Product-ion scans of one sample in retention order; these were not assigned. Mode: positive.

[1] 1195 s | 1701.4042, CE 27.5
144.1046:45 164.6042:37 222.5798:47 899.7135:100 900.7314:73 1461.8662:81

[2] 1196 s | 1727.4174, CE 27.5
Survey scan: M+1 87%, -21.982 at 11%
163.6254:36 202.1296:39 205.8713:49 306.0179:56 348.6451:52 543.7348:53 611.4858:69 680.1801:61 728.5934:68 899.7114:100 925.7128:74 1159.2654:62 1238.5756:82

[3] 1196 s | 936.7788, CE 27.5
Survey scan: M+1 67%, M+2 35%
91.9512:100 118.9401:26 124.8507:24 779.7868:28

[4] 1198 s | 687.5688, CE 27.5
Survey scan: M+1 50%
91.9496:5 129.1635:3 134.1425:3 186.2120:3 319.1877:6 319.2253:100 392.0927:3 399.8352:3 427.4104:3 684.5077:3 687.5709:54

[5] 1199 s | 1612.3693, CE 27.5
155.0015:13 165.5499:14 166.7348:16 184.0765:17 191.2540:15 259.5321:18 295.1470:19 432.5416:24 471.4105:26 694.2189:24 785.6716:29 786.6676:25 849.6915:100 850.6992:65 875.7092:41 876.7175:36

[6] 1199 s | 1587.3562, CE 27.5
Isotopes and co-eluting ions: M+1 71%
120.3953:11 171.7559:13 190.0666:15 281.3945:17 470.8647:18 621.5035:19 793.2458:25 823.6862:46 842.2751:23 849.6958:67 850.7033:100 1007.0046:25

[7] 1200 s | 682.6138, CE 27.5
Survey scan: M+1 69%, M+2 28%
58.0617:49 63.0873:52 63.9589:54 91.9492:100 91.9541:85 316.0802:73 347.0073:63 399.2302:82

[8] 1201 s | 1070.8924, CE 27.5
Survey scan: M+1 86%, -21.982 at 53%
82.0230:4 91.9485:5 91.9535:7 162.8163:4 184.0741:12 226.9539:5 253.8837:4 289.2803:4 764.4636:4 882.6328:5 947.1812:4 1070.8967:100

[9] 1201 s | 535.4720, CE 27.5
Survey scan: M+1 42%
55.9118:27 57.0703:46 67.0544:34 69.0704:46 71.0858:59 81.0702:54 83.0860:45 91.9484:62 91.9542:65 95.0859:100 97.1020:47 109.1018:58 116.1142:30 182.9945:36 535.4742:54

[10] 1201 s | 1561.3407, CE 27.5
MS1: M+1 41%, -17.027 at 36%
191.2223:44 240.3300:52 254.4866:41 481.1416:55 488.2130:64 571.4393:53 666.0595:55 824.6879:100 855.9357:56

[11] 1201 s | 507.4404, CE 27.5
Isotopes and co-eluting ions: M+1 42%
57.0704:60 69.0703:51 71.0858:53 83.0859:67 91.9491:100 91.9551:73 95.0857:82 99.9930:36 109.1017:78 310.1531:42 507.4429:58

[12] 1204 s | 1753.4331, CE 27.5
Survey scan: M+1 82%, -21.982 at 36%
126.8420:27 127.1610:27 133.6743:29 161.8116:34 184.2647:47 188.6832:35 207.2316:41 238.1189:46 500.3455:49 508.9719:50 546.8751:57 634.7480:54 849.7048:54 925.7270:100 951.7581:77

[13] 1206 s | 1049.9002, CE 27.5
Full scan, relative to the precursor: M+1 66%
86.0968:7 91.9518:4 125.0004:3 184.0740:100 208.2224:1 264.2693:5 265.2737:2 310.3111:2 351.6515:2 417.4756:2 619.9188:2 730.7006:2 918.7515:2 1001.8699:2 1045.9918:2

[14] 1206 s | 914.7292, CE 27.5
95.0858:36 339.2885:35 699.5145:38 914.7214:100

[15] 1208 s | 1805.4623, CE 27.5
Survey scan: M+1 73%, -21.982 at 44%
161.9226:30 180.8920:30 182.8184:38 184.3023:32 204.5752:35 205.5141:33 214.1308:36 239.7331:37 411.6321:45 550.4721:51 875.7158:88 915.0858:54 951.7534:94 952.7454:100

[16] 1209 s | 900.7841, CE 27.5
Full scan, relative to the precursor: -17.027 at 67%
91.9534:100 95.0860:43 121.1019:34 678.2546:42 865.7292:41

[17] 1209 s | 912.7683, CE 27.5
67.0504:45 71.0859:96 72.9298:48 81.0697:79 83.0861:57 91.9490:100 95.0859:72 104.9072:50 107.0471:54 109.1018:90 121.9064:50 183.1752:87 211.2076:58 323.0209:58 391.2628:56 440.3835:81 694.6049:61

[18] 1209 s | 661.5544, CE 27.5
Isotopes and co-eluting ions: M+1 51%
63.9488:28 91.9526:100 93.0370:52 99.9233:33 150.8313:34 159.9053:34 293.2095:81 361.0241:34

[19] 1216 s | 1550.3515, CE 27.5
495.4426:14 496.4459:7 517.4252:16 518.4283:6 521.4600:6 523.4748:4 543.4405:9 544.4449:4 545.4569:5 546.4611:3 549.4872:4 551.5045:3 571.4730:5 572.4760:3 577.5229:5 578.5277:3 599.5023:7 600.5056:3 773.6656:57 774.6696:49 799.6816:100 800.6846:93

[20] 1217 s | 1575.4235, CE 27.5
109.1010:28 495.4457:44 496.4489:70 497.4549:56 498.4494:21 521.4617:62 522.4606:85 523.4669:99 524.4744:52 543.4416:27 549.4891:47 550.4941:41 551.4991:52 552.5026:23 577.5220:32 578.5258:39 579.5206:20 675.1356:21 773.6739:30 799.6747:100 825.6970:84 896.6151:22

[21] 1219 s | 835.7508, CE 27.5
59.0609:50 73.8890:9 91.9505:100 184.0753:16 304.1988:10 321.0760:11 792.0110:13

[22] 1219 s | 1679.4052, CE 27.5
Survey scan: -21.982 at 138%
121.1014:7 166.7360:5 178.1170:6 184.3407:6 353.2484:7 551.4964:11 575.4964:12 576.5020:9 597.4910:15 599.4961:8 601.5388:8 602.5231:12 619.4746:11 625.5164:9 645.4916:14 647.5027:14 703.5779:9 876.7289:18 901.7254:100 902.7342:76 927.7433:100 928.7474:95

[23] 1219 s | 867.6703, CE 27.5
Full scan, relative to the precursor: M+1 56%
91.9518:23 95.0860:5 128.8882:5 445.1767:6 517.4248:7 521.4567:11 549.6174:7 799.6824:100

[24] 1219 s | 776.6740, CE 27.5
57.0703:10 60.0116:8 61.0148:8 69.0544:8 91.9490:12 91.9538:19 94.0877:11 134.0549:10 516.8805:12 661.2635:11 678.8875:13 759.4372:12 776.6783:100

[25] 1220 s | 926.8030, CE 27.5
67.0547:27 69.0702:36 81.0702:50 82.0733:31 83.0858:51 91.9479:35 91.9531:100 95.0858:53 109.1017:40 171.8636:31 241.8439:31 572.7308:33 629.8641:31

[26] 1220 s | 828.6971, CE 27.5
81.0703:12 85.1017:7 91.9504:18 92.0780:9 94.0484:6 95.0859:7 136.8783:6 486.1652:7 545.4506:9 828.7090:100

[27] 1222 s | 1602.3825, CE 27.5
495.4445:6 517.4257:6 521.4566:8 543.4412:11 545.4572:6 547.4759:8 549.4913:8 569.4556:12 571.4727:11 572.4740:7 575.5071:7 597.4850:10 598.4947:6 623.5071:5 773.6655:25 774.6689:18 799.6813:53 800.6845:45 825.6974:83 826.7009:80 851.7123:100 852.7163:92

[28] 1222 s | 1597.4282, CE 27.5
123.1167:14 265.2529:14 495.4419:65 496.4467:26 521.4583:100 522.4601:38 523.4733:51 524.4781:22 547.4745:77 548.4756:33 549.4893:97 550.4938:47 551.5066:18 573.4882:19 575.5062:71 576.5089:31 577.5198:39 578.5246:20 601.5209:29 602.5231:16 603.5357:25 604.5383:15

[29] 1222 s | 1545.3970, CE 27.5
109.1015:14 123.1166:5 137.1328:4 183.1746:8 211.2064:8 239.2376:9 265.2542:6 467.4134:17 468.4174:9 493.4286:3 495.4425:100 496.4461:45 521.4584:53 522.4609:23 523.4745:38 524.4749:16 549.4896:27 550.4916:13 551.5062:36 552.5073:18 577.5213:40 578.5240:19

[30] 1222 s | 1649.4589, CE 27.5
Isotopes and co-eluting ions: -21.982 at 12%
121.1014:15 123.1168:18 135.1166:18 265.2537:20 339.2913:16 495.4440:19 521.4590:58 522.4659:24 523.4767:35 524.4789:16 547.4755:74 548.4782:33 549.4882:76 550.4923:36 573.4888:34 574.4945:23 575.5056:100 576.5098:58 577.5223:15 601.5229:47 602.5241:30 603.5385:23

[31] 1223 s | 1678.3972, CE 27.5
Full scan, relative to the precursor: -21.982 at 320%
135.1172:8 339.2917:8 523.4737:9 547.4736:14 548.4770:16 549.4853:21 550.4958:16 573.4976:10 575.5037:31 576.5129:22 577.5107:8 597.4852:13 603.5291:14 621.4904:10 649.5140:8 714.9962:9 778.9592:10 875.7094:19 901.7302:53 927.7455:100 1586.7072:10 1625.4135:10

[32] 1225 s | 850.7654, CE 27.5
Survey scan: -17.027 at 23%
69.0706:41 81.0705:100 82.0737:32 83.0860:60 91.9483:68 91.9543:67 95.0862:93 96.0896:36 97.1020:54 109.1017:58 110.1056:45 124.1210:41 135.1181:32 549.4799:47 550.4893:45 551.4962:77 552.4988:43 553.4993:32 576.5058:39 577.5132:32 729.5689:33 775.4703:31

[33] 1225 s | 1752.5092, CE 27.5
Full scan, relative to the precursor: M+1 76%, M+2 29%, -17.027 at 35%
125.9998:53 135.4422:46 161.8255:47 179.2277:58 370.9583:70 599.5096:89 1083.5083:95 1346.5663:100

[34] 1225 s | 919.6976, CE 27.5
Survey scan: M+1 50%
83.0858:15 91.9523:26 113.9568:15 264.2698:30 265.2738:32 266.2776:20 322.7466:16 324.0095:17 851.7147:100

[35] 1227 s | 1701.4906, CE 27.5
121.1011:30 124.3868:19 140.0040:18 145.1317:18 237.2220:24 265.2526:23 272.7438:27 277.4464:29 418.2886:28 457.1031:27 514.8395:31 547.4788:47 549.4883:79 566.1476:31 573.4926:53 575.5071:100 576.5092:31 601.5189:38 619.8162:36 843.0723:36 1209.1891:36 1407.3411:40

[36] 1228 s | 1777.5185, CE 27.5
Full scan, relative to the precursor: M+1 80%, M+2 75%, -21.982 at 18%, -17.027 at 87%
132.1496:53 140.6600:45 143.7028:55 151.0467:47 196.1669:61 245.2538:65 273.5591:95 347.9745:85 462.5010:80 614.1503:92 625.5220:90 695.4191:87 825.6902:98 852.4835:89 989.5571:98 1221.9458:100

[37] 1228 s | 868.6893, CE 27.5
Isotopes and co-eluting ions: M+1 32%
64.0160:28 91.9474:33 91.9528:100 119.0469:28 150.9637:28 176.9934:30 262.2514:35 264.2695:81 265.2722:42 285.0894:32 441.9103:32 480.5391:32

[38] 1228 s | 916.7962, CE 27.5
67.0546:2 69.0704:2 80.0494:1 81.0703:3 83.0858:3 91.9518:8 93.0701:3 95.0859:4 97.1019:2 109.1017:3 121.1017:3 123.1177:2 135.1170:2 149.1327:1 252.8575:1 264.2694:100 265.2534:2 390.3726:2 483.9273:2 603.5388:7 605.5534:3 612.6121:15

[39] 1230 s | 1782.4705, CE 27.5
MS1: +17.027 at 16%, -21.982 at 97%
144.9774:7 147.7827:6 236.9700:8 307.9473:9 671.5065:21 807.6504:12 877.7252:36 901.7371:16 905.7377:12 927.7482:100 953.7646:39 1156.4650:13

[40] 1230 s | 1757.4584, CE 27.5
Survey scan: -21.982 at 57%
132.7534:17 166.6789:17 188.7209:20 474.7546:34 612.7902:27 851.6996:34 852.7113:37 877.7357:43 901.7285:44 902.7339:41 903.7411:53 927.7480:100 928.7545:68 953.7584:44 954.7658:57

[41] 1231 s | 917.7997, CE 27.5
83.0497:5 91.9521:23 95.0860:12 137.1158:7 216.8136:7 264.2695:100 265.2718:37 604.5349:10 612.6100:9 613.6109:11

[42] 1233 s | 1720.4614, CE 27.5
135.9560:8 140.6390:8 253.3451:13 270.8797:11 437.7283:13 485.1815:12 595.4726:18 621.4910:18 649.5218:20 839.7131:40 865.7296:44 866.7263:21 877.7316:71 878.7339:50 903.7490:100 904.7407:74 929.7687:21 930.7592:24

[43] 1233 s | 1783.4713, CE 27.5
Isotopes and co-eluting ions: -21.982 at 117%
127.3908:9 127.6389:9 143.2801:10 150.2009:10 176.1743:10 179.3924:11 194.3009:12 244.7036:14 283.9102:12 290.5491:13 321.2455:13 527.4489:17 575.9626:15 877.7313:53 927.7452:100 928.7452:70 953.7599:39 954.7673:22

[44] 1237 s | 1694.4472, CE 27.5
128.9881:17 130.7176:14 135.3479:20 341.2914:24 647.5043:34 741.5577:29 878.7398:37 903.7418:83 904.7531:83 929.7635:100 930.7546:58 1112.5042:30 1305.2157:32

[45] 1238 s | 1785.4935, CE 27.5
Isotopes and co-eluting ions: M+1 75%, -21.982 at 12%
203.8914:3 267.8587:4 292.3779:4 327.2331:4 339.2917:9 577.5214:6 597.4901:5 599.5095:6 621.4901:8 623.5052:4 625.5204:5 626.5300:5 647.5076:13 649.5205:8 877.7313:28 878.7339:14 903.7422:100 904.7511:53 929.7629:38 930.7662:29 953.7689:5 1408.1796:5

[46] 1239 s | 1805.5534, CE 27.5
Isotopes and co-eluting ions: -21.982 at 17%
133.1010:25 135.1174:45 138.5155:17 146.8877:20 149.1326:20 190.5863:22 203.1805:29 337.2751:30 339.2904:100 372.9688:25 452.9665:28 575.5073:100 577.5239:56 578.5283:37 601.5290:59 603.5383:62 627.5385:34 628.5560:29 672.1080:34 691.4072:40 973.3735:33 1061.8031:43

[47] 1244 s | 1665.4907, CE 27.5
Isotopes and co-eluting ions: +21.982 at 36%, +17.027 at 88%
523.4744:3 545.4573:3 549.4893:10 550.4906:5 570.5498:10 571.4737:15 571.5553:4 572.4776:6 575.5065:4 577.5218:5 592.5306:14 593.5375:5 597.4874:5 598.4954:3 599.5038:6 600.5070:3 625.5135:5 626.5217:3 834.7570:64 835.7601:48 853.7287:100 854.7325:82

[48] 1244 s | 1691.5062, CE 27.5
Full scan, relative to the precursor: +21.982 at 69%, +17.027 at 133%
135.1172:3 523.4731:4 545.4580:3 570.5505:5 571.5591:4 575.5051:15 576.5136:6 577.5273:3 592.5336:9 597.4871:18 598.4929:5 599.5063:3 601.5202:3 603.5378:3 604.5417:3 623.5076:3 625.5195:7 626.5288:4 834.7551:42 835.7597:35 879.7440:100 880.7498:76

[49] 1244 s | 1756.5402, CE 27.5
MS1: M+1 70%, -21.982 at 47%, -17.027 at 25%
121.1014:23 123.1168:14 135.1167:19 149.1324:14 203.1799:14 265.2537:30 271.2441:11 339.2900:51 549.4883:42 550.4973:14 575.5045:49 577.5199:100 578.5251:37 601.5170:27 603.5367:70 604.5380:29 625.5242:24 626.5241:8 627.5430:14 628.5418:10 651.5380:25 652.5357:11

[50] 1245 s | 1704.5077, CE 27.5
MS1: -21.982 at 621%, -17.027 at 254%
121.1010:10 135.1171:12 149.1326:9 150.7535:9 160.5995:8 173.1103:8 265.2524:19 280.0303:11 313.2767:16 339.2900:21 423.2365:13 481.5162:13 493.7219:11 523.4757:18 549.4904:56 551.5062:14 575.5041:51 577.5181:100 578.5263:17 601.5208:18 603.5386:34 903.5676:12

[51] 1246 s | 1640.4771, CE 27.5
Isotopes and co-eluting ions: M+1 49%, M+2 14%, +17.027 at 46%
522.4626:3 523.4731:18 545.4575:14 546.4590:5 549.4929:7 550.4942:5 569.5457:8 570.5493:28 571.4713:11 571.5569:8 572.4779:5 577.5244:6 578.5293:4 592.5309:22 593.5356:6 599.5040:9 600.5094:5 817.7177:3 827.7130:100 828.7172:89 834.7578:87 835.7620:75

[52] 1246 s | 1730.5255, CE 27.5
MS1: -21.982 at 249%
121.1013:12 135.1171:12 149.1328:9 239.2373:10 265.2545:17 313.2760:9 339.2910:37 523.4769:13 549.4907:33 550.4980:9 551.5078:9 575.5043:36 576.5031:9 577.5210:100 578.5262:33 601.5195:24 603.5373:28 625.5241:17 627.5367:11 628.5377:9 651.5385:13 652.5462:8

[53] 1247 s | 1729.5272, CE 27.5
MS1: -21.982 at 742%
121.1017:17 123.1172:8 135.1171:12 239.2390:8 265.2549:12 271.2438:14 305.8209:9 313.2762:9 339.2914:34 495.4468:8 523.4785:15 536.4465:8 549.4938:22 551.5098:12 577.5214:100 601.5215:12 603.5382:22 625.5245:22 627.5406:16 651.5405:23 766.8420:11 834.5176:10

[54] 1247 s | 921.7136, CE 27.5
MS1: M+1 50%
67.0543:3 83.0855:3 91.9504:17 94.8583:6 95.0860:5 549.4894:7 571.4686:10 575.5025:5 577.5167:5 597.4880:9 599.5012:7 853.7301:100

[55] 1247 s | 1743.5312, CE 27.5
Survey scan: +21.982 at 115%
175.4999:13 178.9989:13 185.3313:13 198.3531:13 202.7417:13 231.5886:14 253.5999:16 258.8763:16 264.2697:19 284.2038:17 308.6510:17 462.1620:19 577.5189:31 603.5421:28 770.2748:21 851.8210:27 875.3085:24 929.7545:60 930.7611:100 931.7672:42 1316.5558:24 1558.9011:30

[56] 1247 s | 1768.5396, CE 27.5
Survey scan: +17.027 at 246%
133.2709:10 153.3038:9 156.7235:10 162.5625:8 189.1218:8 289.9908:11 294.7007:12 303.6984:16 406.7583:13 434.2869:14 553.7216:13 571.8273:14 591.1342:13 649.5241:21 747.6991:16 946.3823:15 955.7744:100 956.7916:55

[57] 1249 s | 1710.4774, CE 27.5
549.4865:4 571.4727:8 575.5037:11 576.5104:4 577.5219:9 597.4880:18 598.4898:7 599.5039:11 600.5062:4 601.5202:7 603.5379:5 623.5027:13 624.5079:4 625.5164:8 827.7095:10 828.7141:6 853.7277:67 854.7320:39 879.7438:100 880.7482:62 905.7595:35 906.7625:23

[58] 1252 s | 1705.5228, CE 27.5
121.1016:12 123.1173:10 135.1174:12 239.2377:9 245.2269:8 263.2381:8 265.2532:18 313.2753:9 339.2910:21 523.4752:13 549.4891:57 550.4933:24 551.5044:15 575.5056:100 576.5104:37 577.5211:91 578.5253:37 601.5212:57 602.5235:29 603.5366:43 604.5395:23 627.5378:7

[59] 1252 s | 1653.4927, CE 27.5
135.1173:13 239.2379:16 265.2539:12 339.2928:12 495.4450:14 523.4744:60 524.4805:26 549.4901:100 550.4943:41 551.5039:35 552.5144:18 575.5046:95 575.5754:9 576.5090:44 577.5229:97 578.5239:45 579.5443:10 601.5267:36 602.5247:11 603.5354:31 604.5468:21 606.5620:9

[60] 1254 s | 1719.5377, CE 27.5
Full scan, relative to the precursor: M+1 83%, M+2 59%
121.1020:7 123.1168:11 135.0561:8 137.1331:12 142.5262:7 162.9252:8 209.1769:10 265.2537:13 297.3716:10 313.2757:13 339.2905:17 416.4516:10 556.7225:10 563.5049:66 575.5005:56 577.5223:100 589.5254:46 601.5232:44 603.5380:48 835.7612:14 905.7621:21 906.7593:31

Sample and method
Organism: Mus musculus
Instrument: Thermo Q Exactive Orbitrap
Medium: linoleic acid-enriched diet
Material: blood plasma
Treatment: vehicle
Sample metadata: diet: LA; chromatography: Reversed phase; Thermo Acclaim C30 (150 x 2.1mm,3um); sample source: Plasma
Dataset: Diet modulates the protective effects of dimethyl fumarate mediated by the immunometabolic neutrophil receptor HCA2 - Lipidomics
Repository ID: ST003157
